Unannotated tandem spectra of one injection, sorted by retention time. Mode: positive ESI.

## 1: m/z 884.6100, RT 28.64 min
m/z (Th), Rel. Int.
884.606, 337
876.423, 109
867.545, 558
866.549, 1000
856.643, 268
855.648, 61
849.711, 173
848.739, 140
828.571, 71
797.621, 73
783.604, 69
769.302, 57
743.886, 57
737.557, 86
718.615, 51
701.659, 53
685.494, 80
643.833, 79
628.684, 83
627.560, 202
626.511, 74
625.592, 483
624.619, 492
623.601, 63
622.682, 61
616.429, 53
606.686, 62
605.643, 295
603.691, 158
602.565, 74
524.431, 56
510.383, 81
508.522, 74
283.021, 510
227.217, 52
184.090, 178

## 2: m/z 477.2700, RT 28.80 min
m/z (Th), Rel. Int.
462.347, 67
460.307, 101
459.299, 353
449.308, 60
441.327, 46
421.215, 1000
420.253, 241
419.280, 58
365.182, 67
364.216, 40
341.347, 42
221.085, 52

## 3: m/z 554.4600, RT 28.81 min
m/z (Th), Rel. Int.
537.410, 88
536.451, 1000
535.463, 246
498.395, 914
332.241, 144
300.268, 114
299.265, 187
298.262, 152

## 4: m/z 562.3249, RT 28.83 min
m/z (Th), Rel. Int.
545.373, 132
544.406, 593
526.428, 52
516.319, 869
506.300, 1000
505.230, 48
503.341, 154
488.368, 62
422.306, 42
366.229, 43
329.200, 82
328.143, 675
316.288, 346
311.118, 289
310.111, 63
303.215, 59
273.151, 41
270.234, 125
255.043, 221
252.089, 516
234.066, 70
224.088, 119
220.159, 46
219.083, 61
208.095, 89
206.059, 245
191.089, 91
177.034, 51
150.013, 45

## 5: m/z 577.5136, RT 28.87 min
m/z (Th), Rel. Int.
560.442, 99
559.459, 195
521.374, 139
503.494, 206
341.341, 66
321.248, 346
313.303, 50
270.304, 79
267.244, 73
265.215, 1000
247.184, 245
239.184, 533
237.169, 145
221.179, 65
165.137, 68
163.047, 49
151.113, 75
149.055, 74
137.075, 62
135.027, 107
123.058, 58
121.021, 54

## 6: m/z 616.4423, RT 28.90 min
m/z (Th), Rel. Int.
608.517, 74
607.596, 521
599.398, 842
598.469, 1000
597.696, 285
586.422, 56
581.475, 348
580.474, 107
573.452, 161
572.546, 55
570.645, 142
561.340, 87
560.316, 828
559.313, 99
558.401, 54
557.399, 204
556.370, 63
541.680, 70
504.335, 59
483.458, 66
482.402, 61
476.320, 97
475.326, 90
453.372, 72
427.283, 58
345.247, 117
343.208, 86
342.269, 393
341.271, 483
329.257, 79
328.236, 82
327.351, 96
298.254, 58
270.258, 81
258.241, 55
257.214, 71

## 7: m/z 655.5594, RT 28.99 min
m/z (Th), Rel. Int.
655.566, 1000
638.397, 302
637.397, 285
599.329, 304
581.524, 93
387.225, 53
372.249, 56
371.264, 581
370.346, 52
369.264, 361
353.223, 85
342.255, 86
341.239, 522
315.221, 124
297.281, 152
269.265, 73
267.190, 154
259.120, 60
255.183, 58
241.144, 57
229.131, 70
215.086, 114
213.050, 61
203.075, 191
201.066, 91
199.078, 60
189.093, 65
187.157, 94
185.050, 83
183.114, 52
175.149, 53
173.060, 72
171.043, 73
159.026, 76
157.047, 54
144.978, 96

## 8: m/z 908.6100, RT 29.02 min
m/z (Th), Rel. Int.
891.579, 269
890.599, 475
879.711, 104
879.057, 45
876.347, 45
873.606, 63
866.426, 45
862.594, 59
852.576, 57
835.476, 68
817.554, 47
810.695, 43
779.368, 83
748.567, 59
723.495, 90
652.480, 61
650.626, 147
649.608, 51
648.511, 1000
647.523, 145
628.484, 54
626.551, 100
570.221, 44
561.664, 46
515.313, 115
286.916, 52
282.956, 125
281.005, 42
255.142, 529
227.095, 236

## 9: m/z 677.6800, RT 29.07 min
m/z (Th), Rel. Int.
660.445, 105
659.418, 76
621.387, 100
617.474, 60
340.289, 635
339.322, 1000
338.299, 499
321.347, 53
184.007, 112

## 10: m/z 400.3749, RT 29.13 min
m/z (Th), Rel. Int.
382.343, 52
298.300, 1000
129.025, 366

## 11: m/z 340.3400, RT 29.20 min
m/z (Th), Rel. Int.
323.274, 343
322.289, 1000
305.270, 169
304.286, 535

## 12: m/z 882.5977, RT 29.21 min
m/z (Th), Rel. Int.
873.329, 48
865.585, 111
864.564, 1000
854.668, 60
853.823, 55
850.601, 45
845.878, 48
838.616, 45
837.758, 45
823.515, 88
795.587, 347
784.709, 53
765.644, 44
748.546, 59
741.661, 45
697.688, 51
678.551, 48
655.522, 59
649.595, 47
644.357, 66
640.457, 48
627.542, 151
626.333, 56
623.663, 138
622.567, 708
606.836, 76
601.924, 71
600.607, 55
598.325, 64
572.470, 121
544.413, 218
534.492, 46
497.257, 58
287.124, 57
283.044, 233
184.088, 137

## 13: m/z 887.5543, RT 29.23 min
m/z (Th), Rel. Int.
869.547, 57
645.580, 52
627.536, 1000
605.566, 310
282.978, 791

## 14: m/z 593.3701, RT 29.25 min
m/z (Th), Rel. Int.
585.102, 157
576.339, 110
575.435, 634
574.532, 65
557.442, 60
547.378, 494
537.316, 1000
536.377, 111
519.314, 145
481.304, 58
459.344, 92
362.281, 91
321.221, 70
314.275, 54
305.118, 55
299.269, 144
298.249, 307
267.289, 41
265.234, 45

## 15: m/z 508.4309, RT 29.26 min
m/z (Th), Rel. Int.
491.357, 216
490.378, 1000
489.432, 60
472.416, 60
453.309, 51
452.313, 119
434.326, 63
354.365, 263
298.190, 64
288.294, 68
270.217, 163
255.270, 58
254.212, 336

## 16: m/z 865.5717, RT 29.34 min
m/z (Th), Rel. Int.
857.311, 53
852.628, 64
848.743, 233
847.681, 601
847.020, 127
836.672, 66
829.758, 60
819.721, 82
807.345, 42
806.254, 72
795.454, 48
791.344, 45
778.550, 60
767.546, 50
765.398, 65
749.632, 50
680.581, 1000
679.438, 100
666.783, 87
654.571, 271
653.666, 57
649.724, 41
647.375, 43
625.623, 54
606.597, 47
605.593, 159
583.034, 42
581.355, 58
571.406, 50
547.322, 47
527.690, 57
509.234, 41
505.276, 78
491.521, 44
473.407, 55
463.330, 92

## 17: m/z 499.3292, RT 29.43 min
m/z (Th), Rel. Int.
499.330, 756
443.267, 1000
387.205, 451
331.143, 50

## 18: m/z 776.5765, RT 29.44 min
m/z (Th), Rel. Int.
758.589, 915
591.560, 1000
577.540, 457
184.005, 929

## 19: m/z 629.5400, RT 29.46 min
m/z (Th), Rel. Int.
345.228, 183
343.262, 136
342.266, 284
341.268, 1000
289.205, 55
271.178, 86
267.196, 46

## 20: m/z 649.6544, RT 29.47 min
m/z (Th), Rel. Int.
338.339, 201
321.312, 89
312.323, 1000
303.302, 60
185.075, 66
184.072, 641
95.085, 64

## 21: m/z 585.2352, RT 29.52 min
m/z (Th), Rel. Int.
568.086, 1000
566.544, 60
529.346, 417
339.923, 114
298.178, 66
297.097, 110
211.119, 195

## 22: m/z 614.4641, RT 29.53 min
m/z (Th), Rel. Int.
606.106, 60
597.472, 1000
596.256, 609
584.452, 43
579.361, 221
559.280, 49
558.310, 290
557.443, 61
513.433, 83
481.371, 212
415.285, 49
359.169, 41
358.148, 58
357.011, 40
355.177, 58
338.339, 99
328.284, 260
327.262, 365
304.277, 41
299.275, 42
298.299, 54
275.062, 128
270.265, 93
269.157, 116

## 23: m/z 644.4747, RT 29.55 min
m/z (Th), Rel. Int.
627.416, 235
626.472, 278
625.489, 83
609.391, 50
588.452, 103
587.512, 48
585.411, 88
385.279, 40
360.305, 78
359.253, 284
355.286, 59
342.302, 65
341.245, 204
303.301, 50
285.262, 105
267.256, 77
191.162, 58
132.062, 1000

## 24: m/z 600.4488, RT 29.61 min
m/z (Th), Rel. Int.
583.516, 225
582.425, 279
544.425, 227
543.396, 49
513.339, 188
314.246, 483
313.250, 1000
271.217, 66
270.280, 91
269.177, 101

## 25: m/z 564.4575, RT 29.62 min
m/z (Th), Rel. Int.
546.468, 234
508.436, 258
270.278, 1000
265.137, 77

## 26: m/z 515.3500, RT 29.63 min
m/z (Th), Rel. Int.
459.290, 1000
458.287, 286
433.326, 63
415.315, 148
403.229, 457
402.224, 303
363.248, 47
347.141, 87
346.163, 56
333.237, 75
270.277, 76

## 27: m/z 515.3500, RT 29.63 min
m/z (Th), Rel. Int.
459.255, 899
458.322, 1000
457.364, 131

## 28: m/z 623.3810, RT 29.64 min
m/z (Th), Rel. Int.
623.381, 42
567.319, 288
511.257, 1000
455.194, 559
399.132, 113
184.072, 134

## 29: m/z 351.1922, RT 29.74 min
m/z (Th), Rel. Int.
333.217, 288
295.114, 1000
281.117, 350
239.022, 82
225.046, 87

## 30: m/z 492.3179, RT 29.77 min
m/z (Th), Rel. Int.
492.314, 1000
436.377, 14
286.272, 35
270.277, 153
233.151, 23

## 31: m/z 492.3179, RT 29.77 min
m/z (Th), Rel. Int.
475.311, 1000
474.413, 418
473.542, 47
456.411, 49
447.530, 63
436.249, 632
435.182, 139
288.242, 132
286.307, 186
270.225, 354

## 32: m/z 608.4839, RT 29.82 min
m/z (Th), Rel. Int.
590.506, 272
337.173, 54
299.268, 51
298.289, 1000

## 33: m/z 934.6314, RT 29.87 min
m/z (Th), Rel. Int.
916.628, 103
899.681, 144
861.609, 89
843.555, 65
805.372, 306
787.597, 109
749.436, 1000
731.500, 177
693.229, 277
674.586, 287
652.551, 40
527.324, 57

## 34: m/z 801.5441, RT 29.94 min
m/z (Th), Rel. Int.
784.526, 305
783.785, 160
782.691, 51
728.387, 97
219.125, 1000
203.078, 54
184.003, 90

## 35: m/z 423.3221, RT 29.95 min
m/z (Th), Rel. Int.
423.323, 1000
408.281, 56
405.325, 40
395.349, 11
367.225, 103
339.186, 7
311.146, 6

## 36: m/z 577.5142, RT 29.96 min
m/z (Th), Rel. Int.
560.478, 41
559.462, 217
521.333, 177
503.484, 191
341.265, 63
321.238, 318
313.238, 42
303.289, 40
267.210, 61
265.198, 1000
247.192, 222
239.175, 555
237.154, 149
221.213, 49
165.166, 64
163.082, 52
151.079, 73
149.060, 78
137.044, 63
135.029, 88
123.047, 70
121.087, 42

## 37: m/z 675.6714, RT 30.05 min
m/z (Th), Rel. Int.
588.809, 41
563.285, 44
270.279, 45
205.119, 47
185.075, 82
184.072, 1000
163.110, 250
149.058, 55
107.048, 63

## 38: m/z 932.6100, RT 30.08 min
m/z (Th), Rel. Int.
915.628, 356
914.686, 812
903.893, 80
897.726, 307
889.394, 103
888.631, 70
877.443, 62
876.513, 306
872.491, 74
871.718, 83
841.629, 161
803.444, 620
798.731, 80
796.769, 67
785.528, 302
777.690, 64
776.687, 69
747.371, 545
729.530, 89
691.390, 155
690.546, 103
672.607, 289
668.616, 101
664.449, 89
661.562, 104
648.467, 65
637.450, 110
583.630, 86
581.662, 98
578.449, 70
561.539, 75
485.377, 61
319.992, 85
288.024, 85
286.906, 1000
255.218, 252

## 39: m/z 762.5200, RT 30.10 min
m/z (Th), Rel. Int.
744.625, 244
578.219, 54
577.529, 1000
184.027, 160

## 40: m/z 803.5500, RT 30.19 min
m/z (Th), Rel. Int.
786.505, 568
785.538, 606
730.437, 125
649.541, 84
618.522, 314
604.525, 1000
603.556, 124
524.479, 88
385.233, 65
339.293, 97
221.074, 142
220.081, 524
219.100, 621
184.021, 193

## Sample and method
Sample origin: Homo sapiens
Instrument: LTQ Orbitrap Velos
Preparation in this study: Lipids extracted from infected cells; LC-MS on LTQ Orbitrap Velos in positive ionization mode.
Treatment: mock infection
Dose: MOI 5
Material: cells
Method: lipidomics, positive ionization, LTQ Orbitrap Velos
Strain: 2B4
Time: 12 h post-infection
Title: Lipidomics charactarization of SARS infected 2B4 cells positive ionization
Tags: proteomics
